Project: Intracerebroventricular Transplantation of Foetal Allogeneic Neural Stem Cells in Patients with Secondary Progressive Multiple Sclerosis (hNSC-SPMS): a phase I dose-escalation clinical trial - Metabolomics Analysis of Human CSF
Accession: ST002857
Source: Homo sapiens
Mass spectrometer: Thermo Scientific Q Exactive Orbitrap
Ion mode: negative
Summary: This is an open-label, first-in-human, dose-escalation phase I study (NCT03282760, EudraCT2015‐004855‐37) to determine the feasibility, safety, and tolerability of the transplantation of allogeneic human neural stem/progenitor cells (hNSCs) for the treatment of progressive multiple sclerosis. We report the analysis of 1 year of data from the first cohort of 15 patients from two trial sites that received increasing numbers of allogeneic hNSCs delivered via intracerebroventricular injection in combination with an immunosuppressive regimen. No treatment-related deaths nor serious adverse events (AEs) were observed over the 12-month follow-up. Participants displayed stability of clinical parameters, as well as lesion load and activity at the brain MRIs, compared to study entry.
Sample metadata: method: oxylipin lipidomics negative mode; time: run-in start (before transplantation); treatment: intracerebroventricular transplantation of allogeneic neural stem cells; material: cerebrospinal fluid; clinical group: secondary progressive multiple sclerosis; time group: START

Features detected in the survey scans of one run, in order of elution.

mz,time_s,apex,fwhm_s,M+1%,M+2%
419.9774,130,5.7e4,3,-,-
375.0534,130,5.2e4,3,-,-
307.9320,130,5.2e4,4,-,-
304.9326,130,4.1e4,4,-,-
345.1556,130,3.9e4,6,-,-
407.9840,130,3.8e4,4,-,-
306.9307,130,3.6e4,3,-,-
499.9494,130,3.0e4,5,-,-
421.9743,130,2.9e4,2,-,-
279.0307,130,2.6e4,4,-,-
308.9472,130,2.1e4,2,-,-
381.0267,130,2.1e4,3,-,-
255.0106,130,2.2e5,4,-,-
211.0459,130,2.0e5,4,-,-
307.9478,130,1.4e5,5,-,-
281.0099,130,1.3e5,5,-,-
431.9613,130,1.2e5,4,22,-
220.9755,130,1.0e5,4,-,-
382.0053,130,8.3e4,3,25,-
247.9632,130,7.8e4,5,-,-
451.9881,130,7.6e4,3,-,-
118.9256,130,7.4e4,7,-,-
267.9640,130,7.3e4,4,-,-
253.0149,130,6.8e4,4,-,-
227.0155,130,5.5e4,4,-,-
199.0971,130,5.4e4,48,-,-
355.0471,130,4.9e4,3,-,-
209.0666,130,4.8e4,77,-,-
265.9651,130,3.4e4,4,-,-
312.9343,130,3.1e4,3,-,-
326.9254,130,2.8e4,4,-,-
256.9335,130,2.4e4,3,-,-
307.9841,131,1.0e5,6,-,-
243.1237,131,7.1e4,13,-,-
227.0923,131,5.5e4,16,-,-
285.1346,131,2.9e4,26,-,-
151.0391,131,2.7e4,36,-,-
335.8885,131,2.2e4,5,-,-
299.9346,131,1.1e5,6,-,-
541.2657,131,1.0e5,3,25,-
